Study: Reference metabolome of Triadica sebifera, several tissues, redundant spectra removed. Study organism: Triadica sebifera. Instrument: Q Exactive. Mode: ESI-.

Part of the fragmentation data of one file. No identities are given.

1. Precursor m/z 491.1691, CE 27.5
59.013 | 100
71.013 | 44
85.028 | 11
89.023 | 42
101.023 | 25
113.023 | 19
119.034 | 11
161.045 | 11
179.055 | 19
341.109 | 49

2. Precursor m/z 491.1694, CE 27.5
59.013 | 100
71.013 | 43
89.023 | 43
101.023 | 30
113.023 | 17
119.034 | 15
161.045 | 13
167.107 | 16
179.056 | 19
341.109 | 45

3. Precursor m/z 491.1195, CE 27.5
59.013 | 13
108.021 | 55
109.029 | 32
152.011 | 70
153.019 | 32
160.016 | 31
161.024 | 18
175.039 | 24
315.072 | 24
491.120 | 100

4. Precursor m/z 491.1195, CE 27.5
147.008 | 22
175.003 | 18
176.011 | 22
191.034 | 9
202.998 | 28
221.008 | 7
235.024 | 24
246.988 | 30
279.015 | 100
491.121 | 8

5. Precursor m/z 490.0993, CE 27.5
107.013 | 27
125.023 | 62
169.013 | 100
177.019 | 21
271.024 | 19
299.020 | 25
300.999 | 66
340.046 | 25
354.082 | 25
490.100 | 58

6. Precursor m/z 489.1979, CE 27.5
59.013 | 100
71.013 | 31
73.028 | 32
89.023 | 27
101.023 | 59
103.039 | 24
119.034 | 14
143.034 | 13
163.060 | 81
205.071 | 24

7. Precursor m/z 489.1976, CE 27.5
59.013 | 100
71.013 | 50
73.028 | 23
101.023 | 45
117.972 | 35
125.023 | 39
163.060 | 52
169.013 | 43
241.144 | 23
300.999 | 19

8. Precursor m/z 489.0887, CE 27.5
71.013 | 37
87.007 | 14
113.995 | 13
115.003 | 18
129.018 | 14
147.029 | 29
174.016 | 17
277.057 | 29
337.078 | 100
489.086 | 41

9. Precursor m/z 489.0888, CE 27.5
85.028 | 7
99.008 | 5
113.023 | 6
113.995 | 15
115.003 | 8
157.014 | 7
174.016 | 15
277.057 | 28
337.078 | 100
489.089 | 45

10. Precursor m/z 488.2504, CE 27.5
59.013 | 100
71.013 | 21
89.023 | 16
98.024 | 16
101.023 | 14
110.024 | 20
113.023 | 9
125.023 | 12
169.013 | 10
266.177 | 10

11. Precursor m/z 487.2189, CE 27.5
59.013 | 58
71.013 | 26
101.023 | 18
161.096 | 28
161.133 | 13
187.112 | 38
189.091 | 25
205.123 | 16
237.098 | 20
487.219 | 100

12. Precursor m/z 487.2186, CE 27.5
59.013 | 49
71.013 | 28
135.044 | 28
161.024 | 40
161.096 | 31
179.034 | 27
183.029 | 26
187.112 | 44
189.092 | 27
487.219 | 100

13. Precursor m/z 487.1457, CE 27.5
59.012 | 16
71.013 | 12
89.023 | 15
96.959 | 11
125.024 | 26
169.014 | 26
211.023 | 23
271.047 | 31
335.135 | 24
487.149 | 100

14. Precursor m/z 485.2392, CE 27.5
59.012 | 15
71.013 | 16
89.023 | 12
167.107 | 22
233.155 | 8
355.302 | 10
421.271 | 7
423.286 | 100
424.289 | 15
441.293 | 17

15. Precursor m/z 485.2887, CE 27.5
71.013 | 3
89.023 | 4
155.070 | 2
167.107 | 8
355.300 | 4
423.286 | 30
424.289 | 4
441.295 | 5
467.272 | 3
485.285 | 100

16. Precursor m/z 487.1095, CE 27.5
93.033 | 22
111.044 | 32
123.008 | 33
125.023 | 53
151.003 | 20
155.034 | 17
169.013 | 100
331.067 | 49
469.099 | 45
487.109 | 38

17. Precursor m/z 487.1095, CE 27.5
93.033 | 16
111.044 | 32
123.008 | 32
125.023 | 52
151.003 | 17
155.034 | 16
169.013 | 100
211.025 | 20
331.067 | 41
469.099 | 33

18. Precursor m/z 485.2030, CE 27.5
59.013 | 13
107.013 | 8
123.008 | 22
125.023 | 34
151.003 | 12
168.006 | 10
169.013 | 46
211.024 | 46
271.046 | 84
485.203 | 100

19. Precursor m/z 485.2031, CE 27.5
59.013 | 5
107.013 | 4
123.008 | 20
125.023 | 17
139.003 | 5
140.011 | 5
151.003 | 12
168.006 | 5
169.013 | 22
485.203 | 100

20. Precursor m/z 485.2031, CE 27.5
59.013 | 5
107.013 | 4
123.008 | 20
125.023 | 17
139.003 | 5
140.011 | 5
151.003 | 12
168.006 | 5
169.013 | 22
485.203 | 100

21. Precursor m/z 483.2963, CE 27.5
59.013 | 20
71.013 | 55
73.028 | 21
83.013 | 10
85.028 | 31
99.008 | 9
101.023 | 41
113.023 | 24
161.045 | 26
483.296 | 100

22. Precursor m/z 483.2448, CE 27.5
59.013 | 84
71.013 | 36
73.028 | 15
85.028 | 22
101.023 | 46
113.023 | 17
131.034 | 44
161.045 | 20
291.182 | 100
423.224 | 16

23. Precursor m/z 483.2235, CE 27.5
59.013 | 34
71.012 | 28
89.023 | 34
101.023 | 13
113.023 | 11
121.101 | 46
137.060 | 11
155.071 | 17
165.091 | 100
169.013 | 11

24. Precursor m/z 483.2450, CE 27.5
59.013 | 94
71.013 | 54
85.028 | 32
101.023 | 59
113.023 | 24
123.008 | 27
125.023 | 45
169.014 | 59
277.166 | 90
423.224 | 100

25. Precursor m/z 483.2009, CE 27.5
59.013 | 75
71.013 | 62
73.028 | 20
89.023 | 100
99.008 | 28
101.023 | 43
131.034 | 21
149.045 | 55
191.055 | 14
447.223 | 18

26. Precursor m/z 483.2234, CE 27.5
59.013 | 59
71.013 | 57
89.023 | 64
101.023 | 28
121.101 | 100
125.023 | 34
155.071 | 27
165.091 | 49
169.013 | 42
439.323 | 52

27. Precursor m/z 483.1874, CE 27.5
59.013 | 7
107.013 | 7
123.008 | 21
125.023 | 34
151.003 | 11
168.006 | 9
169.014 | 44
211.024 | 30
271.046 | 24
483.187 | 100

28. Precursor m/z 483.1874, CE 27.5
71.013 | 5
107.013 | 5
123.008 | 15
125.023 | 19
139.003 | 5
140.011 | 5
151.003 | 8
168.006 | 6
169.013 | 22
483.187 | 100

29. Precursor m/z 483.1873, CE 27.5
59.013 | 26
71.013 | 15
101.023 | 11
123.008 | 15
125.023 | 27
169.013 | 40
211.024 | 24
271.046 | 47
291.181 | 17
483.187 | 100

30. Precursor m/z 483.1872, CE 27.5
107.013 | 5
111.008 | 4
123.008 | 25
125.023 | 21
139.003 | 7
140.011 | 7
151.003 | 14
168.006 | 6
169.014 | 23
483.187 | 100

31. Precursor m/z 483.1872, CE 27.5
59.013 | 5
71.013 | 5
107.013 | 5
123.008 | 18
125.023 | 21
139.003 | 5
140.011 | 5
151.003 | 10
169.013 | 28
483.187 | 100

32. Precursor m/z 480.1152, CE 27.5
107.013 | 10
123.008 | 11
125.023 | 56
136.052 | 9
151.003 | 7
166.050 | 100
169.013 | 83
300.999 | 9
313.057 | 91
480.115 | 67

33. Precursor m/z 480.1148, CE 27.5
71.013 | 7
107.013 | 11
123.008 | 12
125.023 | 55
136.052 | 11
151.003 | 7
166.050 | 100
169.013 | 67
313.056 | 77
480.114 | 51

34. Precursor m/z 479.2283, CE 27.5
111.008 | 11
123.008 | 11
125.023 | 19
139.003 | 11
140.011 | 19
168.006 | 20
169.013 | 22
327.217 | 11
435.313 | 8
479.228 | 100

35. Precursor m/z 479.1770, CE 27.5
59.013 | 60
71.013 | 67
87.008 | 44
89.023 | 61
101.023 | 36
113.023 | 39
119.034 | 20
155.071 | 100
179.056 | 23
341.109 | 88

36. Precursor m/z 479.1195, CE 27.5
59.013 | 11
107.013 | 8
123.008 | 17
125.023 | 50
151.003 | 14
165.055 | 22
169.013 | 67
313.057 | 15
461.108 | 11
479.121 | 100

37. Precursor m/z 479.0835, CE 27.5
125.023 | 43
151.003 | 56
169.013 | 42
178.998 | 64
271.024 | 34
299.020 | 58
299.092 | 49
316.022 | 55
317.030 | 67
479.082 | 100

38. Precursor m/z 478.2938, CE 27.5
78.958 | 100
96.968 | 7
152.995 | 17
171.006 | 18
478.294 | 56

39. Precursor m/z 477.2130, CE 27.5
59.013 | 7
123.008 | 8
125.023 | 8
139.003 | 8
140.011 | 12
168.006 | 11
209.118 | 72
307.191 | 56
325.202 | 10
477.214 | 100

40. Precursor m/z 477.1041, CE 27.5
59.013 | 11
93.033 | 8
121.028 | 20
123.044 | 11
133.029 | 16
149.023 | 14
177.019 | 62
208.001 | 11
209.009 | 9
221.009 | 100

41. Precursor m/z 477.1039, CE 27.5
121.028 | 20
133.028 | 19
137.023 | 23
149.023 | 15
165.018 | 28
177.019 | 72
208.001 | 12
209.009 | 57
221.009 | 100
246.988 | 28

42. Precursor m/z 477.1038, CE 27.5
121.029 | 22
123.044 | 11
133.029 | 20
137.023 | 25
149.023 | 14
165.019 | 33
177.019 | 71
208.001 | 11
209.009 | 60
221.009 | 100

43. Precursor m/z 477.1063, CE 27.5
125.023 | 70
169.013 | 100
243.030 | 26
257.046 | 8
270.017 | 8
271.025 | 27
285.040 | 14
299.020 | 6
314.043 | 28
477.105 | 55

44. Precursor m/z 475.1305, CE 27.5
107.013 | 36
125.023 | 79
133.013 | 13
169.013 | 100
191.055 | 14
217.014 | 12
245.009 | 14
247.025 | 21
273.004 | 23
300.999 | 44

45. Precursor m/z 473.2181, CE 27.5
59.013 | 100

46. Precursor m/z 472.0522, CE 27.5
169.013 | 13
270.988 | 61
298.983 | 72
299.991 | 91
300.998 | 37
312.999 | 22
328.994 | 12
339.002 | 29
432.033 | 100
472.052 | 34

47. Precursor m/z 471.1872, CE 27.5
59.013 | 10
123.008 | 12
125.023 | 20
151.003 | 9
167.034 | 21
169.013 | 23
211.025 | 8
271.046 | 11
273.077 | 31
471.188 | 100

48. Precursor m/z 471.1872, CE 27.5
59.013 | 10
123.008 | 12
125.023 | 20
151.003 | 9
167.034 | 21
169.013 | 23
211.025 | 8
271.046 | 11
273.077 | 31
471.188 | 100

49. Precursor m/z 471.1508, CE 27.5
59.012 | 6
123.008 | 17
125.023 | 17
139.003 | 5
139.075 | 15
151.003 | 10
157.086 | 10
169.013 | 20
319.140 | 15
471.150 | 100

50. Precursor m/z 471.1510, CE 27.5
59.013 | 12
71.013 | 6
123.008 | 18
125.023 | 22
151.003 | 12
169.013 | 25
211.024 | 11
271.046 | 7
453.140 | 8
471.151 | 100

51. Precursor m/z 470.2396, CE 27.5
59.013 | 100
71.013 | 35
89.023 | 19
98.024 | 93
99.019 | 19
101.023 | 26
110.024 | 29
123.008 | 42
125.023 | 42
169.013 | 48

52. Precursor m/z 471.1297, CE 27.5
111.008 | 15
124.015 | 11
125.023 | 36
136.987 | 10
139.003 | 16
140.011 | 26
168.006 | 41
169.013 | 58
319.119 | 100
471.129 | 51

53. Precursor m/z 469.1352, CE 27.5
59.013 | 12
71.013 | 7
89.023 | 8
123.008 | 9
125.023 | 22
169.013 | 31
211.024 | 24
271.046 | 26
317.124 | 23
469.135 | 100

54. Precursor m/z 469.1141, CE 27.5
59.012 | 3
229.014 | 5
257.009 | 8
283.996 | 13
298.012 | 8
299.991 | 57
300.999 | 44
302.002 | 3
441.118 | 10
469.114 | 100

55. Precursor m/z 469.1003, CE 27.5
71.013 | 36
99.007 | 32
111.008 | 35
112.987 | 87
125.023 | 26
145.013 | 85
169.013 | 32
263.057 | 65
425.072 | 45
469.101 | 100

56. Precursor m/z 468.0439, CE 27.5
59.013 | 12
107.013 | 13
123.008 | 23
125.023 | 65
168.006 | 11
169.013 | 100
211.024 | 27
271.046 | 20
300.999 | 28
317.124 | 16

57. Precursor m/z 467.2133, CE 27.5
59.013 | 100
71.013 | 45
89.023 | 38
101.023 | 52
122.036 | 43
125.023 | 31
155.071 | 38
163.060 | 70
169.013 | 36
407.191 | 25

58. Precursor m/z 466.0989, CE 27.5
71.013 | 13
107.013 | 15
123.008 | 19
125.023 | 81
151.003 | 9
152.034 | 52
169.013 | 100
301.000 | 24
313.057 | 72
466.098 | 48

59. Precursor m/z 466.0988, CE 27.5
107.013 | 7
122.036 | 15
123.008 | 9
125.023 | 40
151.003 | 6
152.034 | 100
169.013 | 53
313.056 | 67
314.060 | 5
466.099 | 29

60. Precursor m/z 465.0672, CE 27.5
123.008 | 26
125.023 | 57
151.003 | 33
169.014 | 61
178.998 | 36
271.025 | 30
287.019 | 47
313.057 | 24
315.015 | 96
465.066 | 100

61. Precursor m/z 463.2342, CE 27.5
111.008 | 19
124.016 | 15
136.987 | 13
139.003 | 18
140.011 | 32
168.006 | 55
299.991 | 44
300.027 | 15
300.999 | 43
463.234 | 100

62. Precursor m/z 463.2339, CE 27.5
111.008 | 10
125.023 | 32
139.003 | 11
140.011 | 17
168.006 | 17
169.013 | 41
299.991 | 23
300.998 | 22
311.223 | 17
463.233 | 100

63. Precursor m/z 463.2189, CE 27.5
59.013 | 13
125.023 | 20
169.014 | 27
209.118 | 100
227.129 | 18
253.093 | 13
255.030 | 20
271.025 | 44
300.027 | 71
301.036 | 43

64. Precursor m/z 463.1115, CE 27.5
78.958 | 9
149.000 | 34
168.006 | 14
194.988 | 100
271.024 | 5
299.991 | 30
300.027 | 9
301.000 | 26
301.034 | 5
463.111 | 59

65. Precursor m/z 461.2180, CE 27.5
111.008 | 19
123.008 | 12
124.016 | 13
125.024 | 10
136.987 | 11
139.003 | 18
140.011 | 24
168.006 | 50
309.207 | 12
461.218 | 100

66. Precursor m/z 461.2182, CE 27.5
111.008 | 24
123.008 | 12
124.015 | 17
127.002 | 9
136.987 | 14
139.003 | 25
140.011 | 36
166.998 | 16
168.006 | 100
461.217 | 62

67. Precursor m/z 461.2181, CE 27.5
111.008 | 11
125.023 | 44
139.003 | 13
140.011 | 20
168.006 | 21
169.013 | 51
309.207 | 17
399.290 | 9
417.305 | 8
461.218 | 100

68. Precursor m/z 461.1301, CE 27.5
59.013 | 34
71.013 | 21
89.023 | 24
101.023 | 18
125.023 | 19
169.013 | 23
211.024 | 14
271.046 | 16
309.119 | 67
461.130 | 100

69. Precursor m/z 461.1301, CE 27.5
59.013 | 28
125.023 | 52
168.006 | 20
169.013 | 65
211.024 | 69
271.046 | 69
299.991 | 23
300.999 | 25
309.119 | 35
461.130 | 100

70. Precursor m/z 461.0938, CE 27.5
59.013 | 6
123.008 | 6
125.023 | 30
168.006 | 17
169.013 | 47
211.024 | 75
271.046 | 100
272.049 | 7
331.067 | 18
461.089 | 12

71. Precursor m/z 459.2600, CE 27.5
59.013 | 100
71.013 | 9
89.023 | 9
101.023 | 6
113.023 | 3
119.034 | 5
160.016 | 4
175.039 | 4
413.015 | 9
415.101 | 5

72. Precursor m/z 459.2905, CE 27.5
70.894 | 2
107.049 | 31
163.112 | 100
164.116 | 5
283.170 | 23
295.170 | 13
459.291 | 75

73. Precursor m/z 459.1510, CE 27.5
59.013 | 11
125.023 | 17
132.021 | 18
134.036 | 27
160.016 | 83
169.013 | 19
175.039 | 100
193.050 | 42
300.999 | 13
459.151 | 61

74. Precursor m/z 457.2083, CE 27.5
59.013 | 48
71.013 | 36
89.023 | 21
111.081 | 27
139.076 | 100
155.071 | 24
157.086 | 72
301.129 | 70
319.140 | 97
457.212 | 87

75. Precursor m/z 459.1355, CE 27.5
59.012 | 11
71.012 | 12
73.028 | 56
99.008 | 7
113.024 | 8
116.927 | 31
117.018 | 100
125.023 | 7
169.013 | 7
271.046 | 7

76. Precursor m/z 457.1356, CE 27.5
59.013 | 27
71.013 | 17
89.023 | 15
123.008 | 16
125.023 | 28
169.014 | 33
211.024 | 24
271.046 | 19
305.124 | 26
457.134 | 100

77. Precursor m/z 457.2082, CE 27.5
59.013 | 48
71.013 | 36
101.023 | 24
111.080 | 28
139.076 | 100
155.070 | 22
157.086 | 78
301.129 | 65
319.140 | 100
457.212 | 81

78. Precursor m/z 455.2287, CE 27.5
59.013 | 100
71.013 | 11
85.028 | 3
89.023 | 10
101.023 | 5
113.023 | 5
119.034 | 4
137.096 | 3
161.045 | 5
301.000 | 2

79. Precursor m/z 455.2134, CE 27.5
59.013 | 83
71.013 | 49
73.028 | 25
85.028 | 28
101.023 | 58
113.023 | 21
125.023 | 25
169.014 | 29
249.134 | 90
395.192 | 100

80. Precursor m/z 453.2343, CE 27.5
59.013 | 100
71.013 | 4
87.044 | 83
107.013 | 3
125.023 | 10
145.028 | 3
161.117 | 4
169.013 | 13
300.998 | 8
305.160 | 14

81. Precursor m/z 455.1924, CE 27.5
59.012 | 10
71.013 | 6
83.049 | 4
93.070 | 5
101.023 | 3
109.065 | 7
111.080 | 10
137.060 | 4
155.070 | 100
156.074 | 5

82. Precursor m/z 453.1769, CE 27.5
59.013 | 10
61.987 | 8
91.054 | 21
93.033 | 10
107.049 | 14
109.065 | 100
125.023 | 14
155.071 | 6
169.013 | 17
300.999 | 9

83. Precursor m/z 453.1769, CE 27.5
59.013 | 10
61.987 | 8
91.054 | 21
93.033 | 10
107.049 | 14
109.065 | 100
125.023 | 14
155.071 | 6
169.013 | 17
300.999 | 9

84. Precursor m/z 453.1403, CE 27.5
85.028 | 4
108.021 | 100
109.029 | 42
123.007 | 4
125.024 | 6
152.011 | 76
153.019 | 26
155.070 | 5
169.013 | 7
453.140 | 93

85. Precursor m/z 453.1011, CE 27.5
78.958 | 100
110.984 | 96

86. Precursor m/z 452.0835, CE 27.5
107.013 | 6
108.021 | 14
123.008 | 7
125.023 | 35
138.019 | 100
151.003 | 4
169.013 | 47
313.057 | 71
314.060 | 5
452.083 | 25

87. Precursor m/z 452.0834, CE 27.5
107.013 | 15
108.021 | 72
109.028 | 26
125.023 | 77
138.019 | 34
152.011 | 44
153.018 | 17
169.013 | 100
313.057 | 79
452.082 | 44

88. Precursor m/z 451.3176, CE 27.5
59.013 | 100
78.958 | 3
81.033 | 3
83.049 | 13
125.023 | 2
169.013 | 3
315.233 | 3
389.270 | 2
391.297 | 33
392.300 | 4

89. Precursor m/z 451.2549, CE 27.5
59.013 | 46
71.013 | 73
73.028 | 38
85.028 | 42
99.008 | 19
101.023 | 81
113.023 | 23
161.045 | 27
319.213 | 100
451.255 | 86

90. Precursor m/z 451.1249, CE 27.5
59.013 | 46
109.029 | 15
123.008 | 28
125.023 | 36
151.003 | 13
152.011 | 13
153.019 | 15
169.013 | 42
273.004 | 11
451.131 | 100

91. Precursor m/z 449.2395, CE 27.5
59.013 | 100
71.013 | 58
73.028 | 39
85.028 | 22
89.023 | 47
101.023 | 70
103.039 | 28
143.034 | 21
163.060 | 52
205.071 | 41

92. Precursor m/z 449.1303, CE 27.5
59.013 | 12
69.946 | 12
96.959 | 8
123.008 | 16
125.024 | 25
151.003 | 14
169.014 | 34
211.024 | 8
271.046 | 16
449.130 | 100

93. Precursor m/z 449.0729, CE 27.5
59.013 | 39
227.035 | 22
255.029 | 20
271.025 | 43
286.039 | 23
287.019 | 22
299.020 | 36
316.022 | 100
317.029 | 43
449.068 | 94

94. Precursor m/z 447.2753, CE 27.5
132.020 | 8
133.029 | 20
134.037 | 14
160.016 | 49
161.024 | 12
175.039 | 100
193.050 | 7
271.228 | 13
415.245 | 7
447.273 | 65

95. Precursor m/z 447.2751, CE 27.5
132.021 | 8
133.029 | 22
134.037 | 14
135.044 | 7
160.016 | 47
161.024 | 10
175.039 | 100
271.228 | 11
415.249 | 7
447.271 | 59

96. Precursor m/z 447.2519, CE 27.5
78.958 | 7
110.984 | 5
167.011 | 3
185.021 | 3
279.233 | 100
280.236 | 11
447.251 | 5

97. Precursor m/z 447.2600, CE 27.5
59.013 | 36
71.013 | 24
73.028 | 4
85.028 | 6
89.023 | 16
101.023 | 16
113.023 | 9
119.034 | 6
285.207 | 36
447.260 | 100

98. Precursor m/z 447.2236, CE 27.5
59.013 | 100
71.013 | 9
85.028 | 2
89.023 | 10
101.023 | 5
113.023 | 5
119.034 | 5
125.024 | 2
161.045 | 3
169.014 | 2

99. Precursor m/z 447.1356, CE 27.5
59.012 | 2
61.987 | 2
72.992 | 5
75.007 | 4
105.018 | 100

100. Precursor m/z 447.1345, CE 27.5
62.963 | 1
78.958 | 41
96.968 | 2
149.000 | 20
158.925 | 2
179.011 | 3
205.160 | 2
211.133 | 1
431.102 | 3
447.134 | 100
